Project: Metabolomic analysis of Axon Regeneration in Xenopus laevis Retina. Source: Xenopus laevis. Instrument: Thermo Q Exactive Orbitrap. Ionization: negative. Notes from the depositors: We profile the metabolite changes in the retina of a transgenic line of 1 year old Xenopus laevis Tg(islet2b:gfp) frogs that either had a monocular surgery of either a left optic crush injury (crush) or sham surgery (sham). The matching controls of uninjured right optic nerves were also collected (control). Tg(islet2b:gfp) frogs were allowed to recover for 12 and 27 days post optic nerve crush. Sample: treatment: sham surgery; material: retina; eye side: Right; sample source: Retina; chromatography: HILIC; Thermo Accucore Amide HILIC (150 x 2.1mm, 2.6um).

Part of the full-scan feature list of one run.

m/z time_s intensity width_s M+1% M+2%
248.960 429 2.1e4 5 - -
134.865 429 1.7e4 5 - -
258.916 429 1.4e4 6 - -
158.846 429 1.4e4 4 - -
170.944 429 1.3e4 9 - -
136.862 429 1.3e4 4 - -
238.932 429 9.8e3 9 - -
316.948 429 9.6e3 4 - -
204.944 429 9.3e3 6 - -
126.880 429 8.8e3 5 - -
146.938 429 8.3e3 6 - -
248.887 429 8.2e3 5 - -
166.832 429 7.8e3 13 - -
104.953 429 7.6e3 6 - -
326.904 429 7.4e3 6 - -
174.955 429 6.8e3 9 - -
161.842 429 5.7e3 3 - -
136.909 429 5.2e3 6 - -
196.947 429 5.2e3 4 - -
113.988 429 5.1e3 5 - -
129.975 429 5.1e3 6 - -
264.935 429 5.0e3 4 - -
162.838 432 1.1e4 4 - -
160.841 434 5.9e4 3 - -
82.971 435 6.0e3 5 - -
158.990 435 4.2e3 18 - -
180.972 436 1.9e4 5 - -
102.956 436 1.4e4 4 - -
80.974 439 5.1e4 7 - -
105.018 439 9.7e3 6 - -
112.985 440 1.5e5 6 - -
160.841 440 1.3e5 7 - -
162.838 440 1.3e5 3 - -
132.867 440 2.5e4 4 - -
189.931 440 6.4e3 5 - -
92.006 441 1.1e4 6 - -
104.953 441 6.7e3 4 - -
190.928 447 8.1e4 4 - -
170.870 447 6.5e4 4 - -
180.972 447 6.4e4 4 - -
172.087 447 6.3e4 4 12 -
132.867 447 6.2e4 4 - -
172.867 447 4.2e4 4 - -
134.864 447 3.9e4 4 - -
180.899 447 3.5e4 4 - -
128.959 447 2.8e4 4 - -
208.064 447 2.7e4 4 - -
248.961 447 2.6e4 4 - -
134.865 447 2.6e4 5 - -
258.916 447 2.5e4 6 - -
158.846 447 2.1e4 5 - -
102.956 447 2.1e4 4 - -
136.862 447 1.8e4 4 - -
204.944 447 1.6e4 6 - -
170.944 447 1.5e4 4 - -
146.938 447 1.5e4 6 - -
126.880 447 1.3e4 7 - -
248.887 447 1.2e4 4 - -
166.832 447 1.2e4 7 - -
238.932 447 1.1e4 5 - -
161.842 447 1.1e4 5 - -
316.948 447 1.1e4 4 - -
326.904 447 1.0e4 8 - -
182.896 447 9.3e3 6 - -
128.877 447 8.7e3 6 - -
137.008 447 8.5e3 14 - -
174.955 447 8.2e3 10 - -
210.061 447 8.1e3 5 - -
196.947 447 8.1e3 10 - -
105.018 447 7.8e3 5 - -
136.909 447 7.3e3 8 - -
124.006 447 6.6e3 5 - -
264.935 447 6.3e3 5 - -
174.864 447 6.1e3 7 - -
257.919 447 6.0e3 7 - -
127.000 447 6.0e3 12 - -
235.084 447 5.9e3 4 - -
188.933 447 5.7e3 7 - -
136.861 447 5.7e3 8 - -
187.860 447 5.6e3 6 - -
184.886 447 5.3e3 18 - -
179.902 447 5.3e3 13 - -
192.928 447 5.1e3 6 - -
384.936 447 4.8e3 10 - -
168.875 447 4.7e3 8 - -
129.975 447 4.6e3 6 - -
316.875 447 4.6e3 14 - -
194.915 447 4.5e3 8 - -
240.929 447 4.4e3 10 - -
186.883 447 4.2e3 8 - -
160.841 454 1.7e5 4 - -
162.838 454 1.6e5 4 - -
80.974 454 8.3e4 4 - -
164.835 454 4.8e4 4 - -
190.928 454 3.8e4 8 - -
102.956 454 3.6e4 4 - -
82.971 454 3.0e4 4 - -
92.006 454 2.1e4 6 - -
172.867 454 1.8e4 12 - -
105.018 454 1.6e4 4 - -
82.953 454 1.4e4 5 - -
128.959 454 1.4e4 8 - -
170.944 454 1.1e4 10 - -
104.953 454 9.2e3 13 - -
89.023 454 8.7e3 8 - -
92.927 454 8.5e3 8 - -
93.007 454 7.7e3 6 - -
218.093 454 6.9e3 15 - -
84.950 454 6.3e3 6 - -
94.924 454 5.5e3 9 - -
170.870 455 2.7e4 8 - -
180.899 455 1.5e4 8 - -
134.865 455 1.2e4 5 - -
180.972 456 3.8e4 8 - -
132.867 456 2.9e4 7 - -
134.864 456 1.9e4 5 - -
136.862 456 9.5e3 7 - -
316.948 456 8.8e3 7 - -
126.880 456 4.8e3 9 - -
112.984 458 1.4e5 5 - -
160.841 458 1.1e5 4 - -
162.838 458 9.9e4 4 - -
112.984 464 1.1e5 3 4 -
160.841 464 6.7e4 3 - -
80.974 464 2.8e4 4 - -
82.971 464 1.2e4 4 - -
92.006 464 7.1e3 4 - -
180.899 464 4.6e3 3 - -
104.953 464 4.3e3 3 - -
160.841 467 2.2e5 4 - -
112.985 467 2.2e5 4 2 -
162.838 467 2.1e5 3 2 32
172.087 467 4.7e4 5 12 -
132.867 467 4.3e4 4 - -
180.972 467 4.1e4 4 - -
190.928 467 3.1e4 4 - -
170.870 467 3.0e4 5 - -
134.864 467 2.5e4 4 - -
172.867 467 2.1e4 5 - -
208.064 467 2.0e4 5 12 28
248.961 467 2.0e4 4 - -
158.846 467 1.7e4 5 - -
180.899 467 1.4e4 4 - -
128.959 467 1.3e4 5 - -
136.862 467 1.2e4 5 - -
258.916 467 1.1e4 5 - -
170.944 467 1.0e4 5 - -
174.955 467 9.1e3 4 - -
316.948 467 8.7e3 4 - -
126.880 467 6.8e3 5 - -
238.932 467 6.8e3 5 - -
146.938 467 6.5e3 5 - -
204.944 467 6.3e3 5 - -
248.887 467 5.6e3 9 - -
137.008 467 5.4e3 5 - -
127.000 467 4.7e3 5 - -
326.904 467 4.5e3 5 - -
162.838 472 8.4e4 7 - -
80.974 472 3.4e4 4 - -
164.835 472 2.7e4 6 - -
180.972 472 1.9e4 4 - -
82.971 472 1.1e4 5 - -
160.841 480 1.7e5 3 - -
162.838 480 1.7e5 4 - -
112.984 480 1.3e5 5 - -
164.835 480 5.0e4 3 - -
190.928 480 3.9e4 4 - -
170.870 480 2.4e4 5 - -
180.972 480 2.3e4 5 - -
172.867 480 1.7e4 5 - -
180.899 480 1.6e4 3 - -
134.864 480 1.4e4 4 - -
128.959 480 1.1e4 4 - -
134.865 480 1.1e4 4 - -
158.846 480 9.4e3 4 - -
126.880 480 4.8e3 6 - -
91.002 481 2.3e5 4 2 -
102.956 481 7.0e3 4 - -
132.867 482 1.1e4 3 - -
91.002 488 2.4e5 7 - -
82.971 488 6.8e3 4 - -
91.002 489 1.1e5 3 10 -
190.928 489 6.4e3 4 - -
105.018 489 6.0e3 3 - -
80.974 491 5.1e4 4 - -
102.956 491 2.0e4 8 - -
104.953 491 6.8e3 9 - -
96.959 491 5.2e3 12 - -
92.927 491 4.8e3 7 - -
89.023 491 4.5e3 9 - -
134.864 492 7.7e3 6 - -
160.841 493 2.1e5 4 - -
162.838 493 1.9e5 4 - -
112.985 493 1.7e5 5 2 -
164.835 493 6.2e4 4 - -
172.087 493 4.8e4 5 8 -
132.867 493 3.3e4 4 - -
180.972 493 3.0e4 4 - -
190.928 493 3.0e4 4 - -
208.064 493 1.8e4 5 - -
134.864 493 1.6e4 12 - -
248.961 493 1.5e4 4 - -
172.867 493 1.4e4 4 - -
180.899 493 1.2e4 5 - -
128.959 493 1.1e4 6 - -
316.948 493 7.3e3 5 - -
238.932 493 7.2e3 5 - -
174.955 493 7.2e3 19 - -
210.061 493 6.5e3 6 - -
208.934 493 4.8e3 12 - -
80.974 494 3.9e4 3 - -
170.944 494 8.7e3 19 - -
132.867 497 2.3e4 5 - -
210.061 497 7.1e3 14 - -
160.841 499 1.4e5 5 - -
162.838 499 1.4e5 6 - -
105.018 501 1.5e4 4 - -
92.006 501 9.1e3 5 - -
182.896 501 5.7e3 9 - -
248.887 501 5.0e3 14 - -
164.835 503 6.6e4 6 3 11
190.928 503 3.7e4 10 - -
170.870 503 2.9e4 6 - -
132.867 503 2.8e4 6 - -
180.899 503 1.6e4 6 - -
172.867 503 1.5e4 14 - -
158.846 503 1.4e4 17 - -
258.916 503 1.3e4 8 - -
204.944 503 8.7e3 9 - -
189.931 503 7.2e3 9 - -
146.938 503 6.8e3 17 - -
136.862 503 6.4e3 17 - -
126.880 503 5.1e3 17 - -
163.839 503 4.8e3 17 - -
80.974 505 3.4e4 9 - -
180.972 505 3.0e4 10 - -
134.864 505 1.7e4 4 - -
248.961 505 1.4e4 12 - -
82.953 505 6.6e3 7 - -
161.842 505 4.7e3 12 - -
127.000 505 4.6e3 17 - -
173.091 505 4.4e3 13 - -
164.835 513 4.0e4 5 - -
190.928 513 1.7e4 4 - -
128.959 513 8.5e3 4 - -
180.899 513 7.6e3 5 - -
316.948 513 5.3e3 4 - -
189.931 513 4.6e3 5 - -
80.974 519 8.6e3 5 - -
162.838 524 9.2e4 4 - -
160.841 524 9.1e4 4 - -
164.835 524 2.7e4 4 - -
180.972 524 2.2e4 4 - -
158.978 524 1.3e4 5 - -
248.961 524 1.2e4 4 - -
190.928 524 1.0e4 5 - -
134.865 524 6.9e3 6 - -
174.955 524 5.8e3 5 - -
172.867 524 5.7e3 7 - -
208.934 524 5.4e3 5 - -
170.944 524 5.2e3 6 - -
91.002 527 7.3e4 13 10 -
172.087 528 2.9e4 4 - -
160.841 529 1.6e5 4 - -
164.835 529 4.8e4 4 3 -
132.867 529 1.7e4 6 - -
105.018 529 1.2e4 4 - -
170.870 529 1.2e4 4 - -
134.864 529 1.0e4 4 - -
82.953 529 7.8e3 4 - -
172.867 529 6.8e3 4 - -
134.865 529 6.7e3 9 - -
180.899 529 6.5e3 9 - -
210.061 529 6.2e3 13 - -
162.838 530 1.3e5 3 - -
112.985 534 1.3e5 5 - -
172.087 534 4.1e4 8 11 -
80.974 534 4.1e4 3 - -
208.064 534 1.7e4 13 - -
105.018 534 1.6e4 3 - -
82.971 534 1.4e4 3 - -
158.846 534 1.1e4 14 - -
82.953 534 9.0e3 4 - -
128.959 534 9.0e3 6 - -
92.006 534 8.5e3 4 - -
170.944 534 6.6e3 13 - -
92.927 534 4.5e3 7 - -
189.931 534 4.3e3 13 - -
93.007 534 4.2e3 8 - -
160.841 535 2.0e5 5 - -
170.870 535 2.3e4 5 - -
190.928 535 2.0e4 5 - -
258.916 535 6.1e3 14 - -
204.944 535 5.9e3 5 - -
158.978 537 1.8e4 6 - -
172.867 537 1.6e4 5 - -
160.843 537 9.8e3 6 - -
136.862 537 7.1e3 7 - -
174.955 537 6.7e3 7 - -
208.934 537 6.6e3 9 - -
127.000 537 6.3e3 12 - -
166.832 537 6.2e3 10 - -
226.966 537 6.1e3 7 - -
172.994 537 5.1e3 13 - -
238.932 537 4.7e3 10 - -
160.841 542 8.6e4 3 - -
112.984 542 8.0e4 4 - -
162.838 542 7.9e4 3 - -
164.835 542 2.5e4 3 - -
134.864 542 7.7e3 4 - -
128.959 542 5.7e3 5 - -
91.002 543 2.5e5 4 - -
80.974 543 2.1e4 3 - -
112.984 546 1.3e5 4 - -
164.835 546 4.7e4 3 - -
172.087 546 3.9e4 7 11 -
80.974 546 3.9e4 4 - -
190.928 546 2.1e4 3 - -
170.870 546 1.9e4 3 - -
158.978 546 1.5e4 6 15 15
82.971 546 1.5e4 4 - -
105.018 546 1.2e4 3 - -
102.956 546 9.6e3 3 - -
180.899 546 8.4e3 3 - -
92.006 546 8.3e3 4 - -
174.955 546 6.3e3 10 - -
226.966 546 5.7e3 3 - -
172.993 546 4.7e3 6 - -
104.953 546 4.6e3 5 - -
160.841 547 1.6e5 3 3 96
208.064 547 1.8e4 6 18 35
134.864 547 1.3e4 5 - -
172.867 547 1.1e4 5 - -
158.846 547 9.3e3 7 - -
248.961 547 8.0e3 6 - -
127.000 547 5.5e3 7 - -
166.832 547 5.1e3 7 - -
136.862 547 5.1e3 5 - -
238.932 547 4.4e3 8 - -
91.002 550 1.5e5 5 - -
112.985 550 9.3e4 4 - -
80.974 555 4.4e4 3 - -
105.018 555 2.1e4 3 - -
82.971 555 1.7e4 4 - -
160.841 556 1.5e5 7 - -
180.972 556 2.3e4 5 - -
190.928 556 1.7e4 4 - -
158.978 556 1.5e4 3 15 -
134.864 556 9.8e3 5 - -
180.899 556 8.0e3 4 - -
134.865 556 7.6e3 3 - -
128.959 556 7.5e3 6 - -
104.953 556 4.4e3 8 - -
170.870 558 2.2e4 8 - -
184.886 558 4.4e3 7 - -
112.984 559 2.1e5 5 2 1
160.841 559 2.0e5 5 - -
162.838 559 1.9e5 4 2 31
172.087 559 4.2e4 8 10 -
132.867 559 2.3e4 5 - -
190.928 559 2.3e4 6 - -
158.978 559 2.1e4 5 10 15
208.064 559 2.1e4 9 11 28
248.961 559 1.6e4 5 - -
134.864 559 1.4e4 4 - -
172.867 559 1.3e4 7 - -
134.865 559 1.1e4 4 - -
180.899 559 1.1e4 4 - -
158.846 559 1.0e4 7 - -
204.944 559 9.0e3 8 - -
208.934 559 8.8e3 5 - -
166.832 559 8.0e3 6 - -
174.955 559 8.0e3 8 - -
226.966 559 7.2e3 5 - -
316.948 559 7.0e3 7 - -
119.034 559 6.8e3 9 - -
170.944 559 6.7e3 8 - -
258.916 559 6.6e3 8 - -
136.862 559 6.2e3 7 - -
189.931 559 6.1e3 14 - -
161.842 559 5.5e3 7 - -
172.994 559 5.5e3 7 - -
148.949 559 5.0e3 6 - -
238.932 559 4.7e3 7 - -
194.988 559 4.3e3 5 - -
112.985 561 1.4e5 3 3 1
105.018 561 2.9e4 5 - -
102.956 561 1.9e4 7 - -
82.953 561 8.6e3 10 - -
92.927 561 5.1e3 4 - -
89.023 561 4.9e3 7 - -
80.974 568 1.6e4 4 - -
160.841 569 1.5e5 4 - -
162.838 569 1.5e5 3 - -
164.835 569 4.7e4 3 - -
172.087 569 2.9e4 6 10 -
180.972 569 2.4e4 5 - -
190.928 569 1.8e4 4 - -
158.978 569 1.4e4 4 14 -
208.064 569 1.4e4 5 15 35
